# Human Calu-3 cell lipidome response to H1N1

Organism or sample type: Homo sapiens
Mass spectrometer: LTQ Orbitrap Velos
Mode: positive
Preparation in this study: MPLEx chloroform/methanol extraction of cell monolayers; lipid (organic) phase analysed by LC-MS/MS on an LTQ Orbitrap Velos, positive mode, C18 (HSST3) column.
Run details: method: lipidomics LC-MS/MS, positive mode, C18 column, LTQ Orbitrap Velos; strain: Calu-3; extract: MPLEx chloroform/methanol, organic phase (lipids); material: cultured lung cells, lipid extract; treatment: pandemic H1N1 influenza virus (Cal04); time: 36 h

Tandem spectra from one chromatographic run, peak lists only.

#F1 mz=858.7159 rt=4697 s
184.0039/100.0; 185.0134/9.8; 840.8090/5.8; 841.6654/13.8

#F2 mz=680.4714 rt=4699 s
409.1959/6.1; 424.0378/5.8; 436.4430/5.5; 455.3979/6.9
508.3036/7.4; 536.4406/5.3; 546.3856/5.6; 548.5071/7.5
568.3370/10.7; 595.0722/7.6; 603.3671/9.0; 606.3510/11.6
618.5815/5.3; 620.3068/35.2; 622.2074/28.5; 623.7716/17.6
624.5535/46.4; 632.8716/6.9; 636.4556/6.0; 644.6628/5.6
645.4853/11.9; 648.3052/9.9; 648.9770/6.2; 651.8035/6.2
661.7354/6.9; 662.4296/87.9; 663.4465/100.0; 664.4344/8.9

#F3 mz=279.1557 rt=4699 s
93.0686/13.3; 95.0843/42.6; 107.0842/15.6; 109.0999/24.3
116.9664/13.8; 121.0994/29.2; 123.0788/18.0; 123.1149/20.3
130.0846/14.3; 135.1148/21.1; 137.0947/18.9; 149.0212/100.0
149.0935/14.6; 149.1306/12.3; 159.1140/12.1; 201.0432/62.5
205.9719/17.9; 206.9701/25.2; 207.9700/30.4; 218.9044/24.3
219.0391/44.3; 219.0515/45.2; 221.0055/12.0; 222.9734/26.2
223.9746/11.9; 236.9996/14.1; 261.1585/22.1; 261.2103/11.3

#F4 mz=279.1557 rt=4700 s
149.0509/13.3; 165.1493/10.3; 167.0301/14.1; 181.0940/5.0
187.1311/4.1; 189.0571/9.4; 193.8262/4.2; 203.1971/5.4
205.0978/72.0; 219.0289/24.5; 233.1806/22.4; 235.1155/9.7
236.2098/7.5; 243.1001/17.4; 247.2735/7.6; 252.0293/7.4
261.1745/100.0; 262.1125/18.2

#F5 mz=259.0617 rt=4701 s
137.0511/10.3; 141.1751/4.2; 143.1606/11.9; 147.0919/8.9
152.0860/6.0; 159.1408/8.2; 175.1542/4.1; 185.0526/12.8
187.9602/7.1; 192.0112/8.2; 199.1566/18.0; 200.1196/12.3
201.1667/6.4; 204.1197/6.9; 215.2144/6.4; 216.9558/34.4
224.1203/5.0; 227.1187/8.0; 231.1495/8.8; 240.2375/14.0
241.1526/100.0; 242.0957/46.8; 243.0417/4.6

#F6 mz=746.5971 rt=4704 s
184.0213/100.0; 547.4566/8.1; 605.6284/30.5; 728.2747/4.9
729.4021/10.7

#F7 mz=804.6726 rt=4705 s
183.9736/100.0; 185.0968/5.2; 591.5625/5.4; 774.9634/5.2
786.3196/7.6; 787.5363/12.1

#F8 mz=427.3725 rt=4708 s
101.0585/55.8; 111.0427/100.0; 129.0529/60.8; 147.0627/7.5
185.1145/10.8; 203.1244/7.8; 207.9608/5.1; 269.2076/4.7
300.9512/5.6; 312.9187/6.0; 324.3202/4.0; 390.0237/4.0

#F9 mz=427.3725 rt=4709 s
129.0130/11.4; 185.1319/6.0; 269.0984/100.0; 287.1752/25.0
315.2402/9.2; 367.0493/12.7; 409.3040/19.3; 410.3334/8.2

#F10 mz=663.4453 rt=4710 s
439.1969/13.1; 495.2589/100.0; 551.3201/72.0; 607.3818/19.8

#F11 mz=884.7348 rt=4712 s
184.0331/100.0; 824.6166/12.3; 825.6550/5.1; 826.7273/4.7
866.2317/8.6; 866.9552/11.3; 867.6578/5.6

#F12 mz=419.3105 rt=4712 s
95.0848/6.2; 109.0995/6.8; 117.0685/6.5; 123.0787/5.0
123.1155/4.4; 135.0786/27.3; 138.1276/4.7; 149.0213/100.0
205.9574/4.7; 275.9721/4.2; 360.8327/20.5; 361.1698/7.6
361.7914/4.1; 401.1987/4.8

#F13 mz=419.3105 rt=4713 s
85.0639/11.1; 127.1268/48.6; 149.0095/12.8; 261.2141/4.2
274.1643/8.2; 275.1062/100.0; 293.1549/41.2; 359.0749/12.9
361.0939/6.8; 383.2791/4.2; 401.3007/32.3; 402.3030/18.3

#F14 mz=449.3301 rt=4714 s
135.0883/6.0; 142.1099/10.6; 151.1808/6.1; 178.9618/14.3
193.0807/5.9; 253.1168/7.0; 277.1299/6.2; 290.1521/21.9
291.2188/20.8; 308.2516/6.4; 309.1817/17.4; 335.2220/6.0
365.0865/13.4; 387.2157/10.5; 389.1846/79.2; 390.3260/32.2
391.1630/77.6; 392.2680/16.3; 403.3395/6.2; 405.1710/6.3
406.2368/19.1; 407.2402/15.3; 413.3351/20.6; 417.0632/5.8
419.1077/13.3; 419.7201/6.1; 431.3446/100.0; 432.3189/43.9

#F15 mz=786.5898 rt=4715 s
183.9873/100.0; 726.4368/4.9; 727.5463/8.7; 763.1334/4.5
767.9269/8.0; 768.8568/10.7; 769.6497/12.5

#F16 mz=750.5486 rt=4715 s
184.0705/100.0; 185.0741/21.8; 186.0750/6.2; 361.2686/4.1
387.2831/8.7; 398.9894/10.2; 399.9906/8.9; 400.9915/18.6

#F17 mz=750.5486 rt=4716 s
183.9597/85.3; 185.0047/26.7; 345.2202/6.2; 361.2379/33.3
364.2180/76.4; 387.2530/25.9; 390.2255/74.1; 392.2849/8.4
439.0474/7.1; 512.5082/6.6; 609.6836/13.0; 647.6631/8.0
658.2332/6.2; 672.4056/9.0; 685.6038/12.0; 687.4189/6.2
689.9154/16.9; 690.5522/22.1; 691.8899/72.3; 692.7806/31.9
705.4684/6.9; 707.5811/54.2; 714.5770/14.1; 718.6912/6.9
728.5710/12.7; 732.5771/100.0; 733.6284/20.0; 741.1530/12.9

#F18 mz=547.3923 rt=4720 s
305.1033/100.0; 323.1582/20.5; 417.3260/7.6; 435.2307/60.8
487.1843/10.3; 489.2771/8.1; 529.3927/26.3; 530.4828/38.4

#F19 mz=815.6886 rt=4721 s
184.0735/100.0; 185.0494/10.0; 326.3258/7.4; 357.3069/4.8
477.4731/8.0; 509.2825/12.9; 531.5294/4.7; 561.4616/7.7
566.3605/4.2; 573.4947/12.8; 593.4742/4.4; 615.4092/5.3
627.5825/5.0; 642.3217/5.9; 686.6461/5.6; 701.8871/9.1
708.5371/6.6; 730.4087/5.3; 741.4858/11.2; 753.7249/7.4
757.2280/10.1; 771.0533/6.1; 773.4230/5.5; 780.3704/4.9
782.9702/9.6; 788.0618/6.1; 797.7664/100.0; 798.6683/22.5

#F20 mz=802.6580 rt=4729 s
183.9765/100.0; 784.8162/7.6

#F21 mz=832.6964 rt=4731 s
184.0342/100.0; 185.0392/20.3; 186.0199/6.9; 355.2123/20.1
576.5854/5.3; 745.4241/8.8; 772.5146/13.7; 788.0787/6.0
801.9672/4.0; 802.9707/6.4; 814.6534/34.4; 815.5741/9.4
824.0588/10.0

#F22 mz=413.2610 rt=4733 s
185.0431/8.2; 188.9857/5.0; 228.0846/4.2; 255.2549/13.7
269.3207/17.5; 273.2743/5.3; 281.1771/6.1; 289.1916/7.1
301.0328/100.0; 321.2479/4.3; 325.3120/5.6; 337.2505/6.7
339.3536/6.2; 353.0489/19.1; 355.0441/18.3; 369.2043/9.4
370.1872/6.9; 371.2574/17.5; 377.1998/4.2; 381.2249/4.4
383.1476/4.1; 394.2955/4.2; 395.2668/47.9; 396.2016/8.9

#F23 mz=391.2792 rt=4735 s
113.0751/28.7; 148.9733/82.1; 167.0047/16.7; 261.0513/20.0
279.1140/100.0; 373.3623/4.1

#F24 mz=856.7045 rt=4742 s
184.0338/100.0

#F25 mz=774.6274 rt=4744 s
183.9437/100.0; 633.6158/4.6; 716.7418/4.6; 731.4957/11.6
756.4962/7.8; 757.7286/6.7; 774.6357/73.0

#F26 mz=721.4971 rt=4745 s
183.9965/100.0; 185.1057/16.0; 536.5087/5.0; 580.5660/4.9
661.3298/20.0; 662.4867/5.7; 663.2944/5.1; 677.1577/6.5
689.2789/4.5; 703.2777/30.4; 704.1173/10.3; 704.7915/4.0

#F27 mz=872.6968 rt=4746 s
184.0283/100.0; 465.8125/6.8; 490.4288/5.9; 491.3051/4.5
492.5226/12.0; 524.4480/5.1; 573.5927/4.5; 575.6786/10.2
599.5526/19.3; 687.7828/13.4; 748.5431/4.2; 754.3536/4.8
812.5773/7.8; 813.7251/5.7; 844.8353/5.6; 854.1995/14.6
855.0789/39.6; 855.9670/39.3

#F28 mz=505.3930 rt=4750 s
167.0746/4.8; 195.1630/5.9; 221.1456/9.1; 357.2292/5.1
375.2326/4.8; 393.4006/5.4; 405.3232/6.0; 417.2876/8.8
429.3361/9.2; 434.9935/5.7; 445.1149/51.2; 446.0712/18.8
447.1581/41.4; 448.1061/13.5; 450.9225/5.7; 455.7702/4.3
459.5256/8.0; 460.2755/11.4; 461.3187/6.2; 463.7220/11.8
469.2210/13.2; 470.3924/11.3; 473.5035/5.9; 475.6919/10.1
487.4033/100.0; 488.2290/55.6; 489.1588/5.4; 496.8743/35.5

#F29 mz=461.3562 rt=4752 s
95.0843/7.2; 97.1001/8.0; 109.0998/12.5; 111.1147/5.2
121.0995/4.5; 137.9987/14.5; 149.0213/48.4; 161.9972/8.5
179.0238/24.3; 197.0340/6.4; 206.9796/4.3; 207.9589/4.2
221.0646/4.0; 222.9734/100.0; 223.9743/29.6; 224.9756/15.9
397.2066/4.3; 403.2220/7.0; 459.1823/15.7

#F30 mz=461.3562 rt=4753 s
99.1086/7.9; 141.0942/30.8; 155.1854/17.1; 249.1613/6.6
255.1431/6.6; 277.2000/5.9; 289.2233/62.8; 301.3199/6.3
303.2494/35.3; 307.2654/18.8; 321.2758/11.1; 360.3481/5.0
371.2401/6.2; 373.3343/9.9; 401.2271/42.4; 402.2104/5.7
403.3051/95.8; 405.4025/10.3; 415.0961/5.2; 419.3162/10.3
425.1008/9.8; 426.3809/8.9; 429.2419/6.7; 437.9305/6.9
443.2754/100.0; 444.3379/44.8; 452.4575/15.2; 459.2430/7.9

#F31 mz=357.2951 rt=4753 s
94.9385/4.3; 95.0840/7.8; 98.0469/4.9; 109.0994/11.5
115.0374/100.0; 116.9658/7.5; 135.1159/10.1; 205.9666/6.4
224.9738/14.9; 254.0559/4.3; 272.9101/13.5; 273.9758/7.4
285.0068/8.7; 287.0026/21.3; 290.9229/8.2; 296.9163/5.9
314.9200/7.6; 332.9320/11.8; 339.2273/7.2

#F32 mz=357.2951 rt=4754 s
113.1404/15.3; 115.0474/29.3; 132.9976/19.0; 177.1096/4.7
227.1330/10.1; 245.1516/100.0; 247.0466/4.3; 265.2225/6.9
279.1718/5.1; 283.2968/8.2; 296.9838/13.0; 299.0895/7.9
311.2495/4.5; 312.9969/10.7; 314.1225/10.7; 315.1021/7.7
321.1794/4.7; 339.2324/55.5; 340.2455/19.8

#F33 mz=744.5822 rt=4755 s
183.9758/48.1; 603.5581/100.0; 684.2886/9.2; 685.4575/4.1
686.2632/5.9; 701.0990/4.0; 726.5753/9.1; 727.5811/11.5

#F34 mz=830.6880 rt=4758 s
184.0050/100.0

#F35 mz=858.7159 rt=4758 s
183.9990/100.0; 184.9809/9.8; 840.8258/5.1; 841.6169/8.5

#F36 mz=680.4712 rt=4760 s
311.3253/15.8; 347.2448/4.9; 366.8790/4.9; 407.2664/4.8
437.4874/10.3; 465.1673/6.5; 471.3024/5.0; 523.4079/6.5
568.2853/5.1; 595.0168/11.1; 605.8319/7.0; 607.6797/8.0
611.2181/8.0; 617.2310/4.8; 620.3510/24.4; 622.1539/33.9
624.3696/56.0; 627.6108/8.9; 634.8857/18.5; 636.5355/6.9
638.6095/9.7; 644.4926/6.1; 645.4064/8.8; 648.7313/13.8
653.8341/8.8; 662.5308/83.3; 663.5527/100.0; 674.0447/6.0

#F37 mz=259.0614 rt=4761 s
99.0915/6.5; 101.0304/4.8; 143.9769/5.8; 159.0535/7.9
171.1664/7.6; 172.1610/5.1; 175.0779/5.4; 191.2192/4.8
193.1478/9.8; 198.8810/83.2; 199.7976/6.4; 201.1098/8.0
203.1457/6.9; 213.2026/16.0; 215.2564/9.1; 215.8983/5.3
217.1745/25.8; 217.9274/8.0; 231.2126/10.2; 241.1152/100.0
242.1638/30.0; 243.1318/6.7

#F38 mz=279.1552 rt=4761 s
95.0844/35.6; 107.0833/18.0; 109.0995/18.3; 121.0997/22.3
123.0783/10.8; 123.1153/18.3; 135.1148/20.2; 137.1305/9.8
149.0212/100.0; 149.1298/12.7; 153.0881/11.1; 182.9888/12.5
201.0434/14.7; 205.9715/24.4; 206.9709/27.6; 207.9721/19.2
208.9825/9.2; 218.9055/15.2; 219.0365/56.9; 222.9726/25.1
223.9720/8.7; 224.9774/12.6; 237.0003/14.2; 237.0445/12.6
243.2061/12.9; 261.1290/8.9; 261.1592/26.9; 261.2174/19.5

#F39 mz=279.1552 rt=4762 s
64.8909/8.3; 84.9783/8.9; 110.1348/4.3; 113.9465/13.1
117.0842/6.5; 145.1197/5.8; 149.0471/25.2; 173.2171/4.2
195.2430/14.5; 203.2514/4.3; 205.0136/67.2; 206.9775/8.0
217.1237/18.3; 219.0112/37.8; 233.2082/32.1; 236.0070/13.8
237.1278/9.5; 243.1784/15.6; 250.2185/8.9; 251.2816/7.7
252.0842/11.3; 261.2017/100.0; 262.0833/38.2

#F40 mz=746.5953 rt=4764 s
183.9640/100.0; 547.3485/13.5; 605.5826/37.8; 728.2936/7.5
729.5439/7.8

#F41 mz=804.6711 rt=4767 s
183.9889/100.0; 185.0891/4.2; 520.9331/4.3; 591.3809/10.6
786.4242/8.0; 787.2809/13.4

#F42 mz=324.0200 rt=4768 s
264.0002/100.0; 265.0394/56.5; 306.2276/11.6; 307.1394/4.9

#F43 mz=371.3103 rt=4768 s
101.0585/27.4; 106.0853/12.2; 111.0426/84.7; 116.9664/12.7
129.0528/91.0; 133.0843/26.2; 147.0632/23.1; 177.1089/6.6
195.0331/100.0; 206.9653/6.7; 266.9999/5.2; 268.2588/16.6
268.9467/8.8; 285.0065/23.3; 285.9019/22.1; 310.9922/6.0
328.8958/6.8; 329.0031/10.9; 353.2542/7.4; 355.0649/25.2
371.3146/32.5

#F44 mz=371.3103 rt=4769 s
128.9481/21.5; 147.0878/22.3; 241.1344/26.7; 259.1721/100.0
311.0038/12.6; 329.1137/4.9; 353.1921/16.9; 354.1898/10.9
355.0737/36.7

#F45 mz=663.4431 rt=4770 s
439.1967/12.7; 495.2586/100.0; 551.3198/73.4; 607.3813/19.2

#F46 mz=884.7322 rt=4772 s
184.0319/100.0; 185.0046/4.6; 600.6350/4.5; 824.5984/8.6
825.6810/4.8; 826.8087/6.0; 866.1632/4.6; 867.0007/8.2
867.6443/8.5

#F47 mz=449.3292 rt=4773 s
137.9763/5.1; 141.1570/10.4; 162.0419/6.1; 179.0244/7.9
193.1882/4.7; 263.0202/4.6; 277.2346/5.2; 290.1351/15.0
291.1573/6.2; 309.1612/14.1; 316.9850/4.8; 331.2397/4.5
349.0768/11.6; 363.1129/6.4; 389.1165/65.3; 390.3909/5.6
391.1662/46.9; 392.0845/7.8; 403.3947/8.7; 407.4094/9.3
413.1712/8.0; 417.0732/9.0; 430.2873/4.6; 431.3662/100.0
432.4883/26.8; 433.4305/6.3; 435.8884/7.4; 447.2597/4.4

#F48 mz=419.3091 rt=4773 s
95.0844/5.6; 109.0996/6.5; 121.8846/4.2; 123.0781/7.4
135.0784/21.1; 149.0210/100.0; 222.9743/7.4; 275.9725/5.8
318.3955/4.1; 318.9632/6.9; 360.8344/31.7; 361.1640/6.0
410.7001/4.2

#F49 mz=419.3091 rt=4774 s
127.0771/52.1; 148.9791/15.0; 275.0457/100.0; 293.1856/28.2
359.1616/21.1; 361.1923/9.5; 401.2744/34.0; 402.1568/13.3

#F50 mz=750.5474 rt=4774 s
124.9981/4.7; 184.0705/100.0; 185.0741/18.4; 186.0748/6.4
315.8971/4.1; 316.8981/9.9; 398.9889/8.3; 399.9902/7.0
400.9911/15.5

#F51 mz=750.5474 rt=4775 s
183.9842/79.8; 185.0093/27.6; 361.2395/9.1; 364.1802/65.9
387.2818/41.0; 390.3403/82.4; 391.2426/7.3; 392.2952/16.2
472.1583/8.7; 478.2435/8.3; 494.2650/18.9; 557.6973/6.4
609.7650/15.5; 626.5930/9.2; 676.3463/7.0; 687.0797/6.3
689.9227/13.3; 690.7629/36.1; 692.0559/57.2; 692.9154/45.5
696.5337/11.2; 706.5674/14.7; 707.4552/33.4; 708.7471/6.9
718.2972/6.7; 732.5677/100.0; 733.5133/31.9; 741.9609/7.2
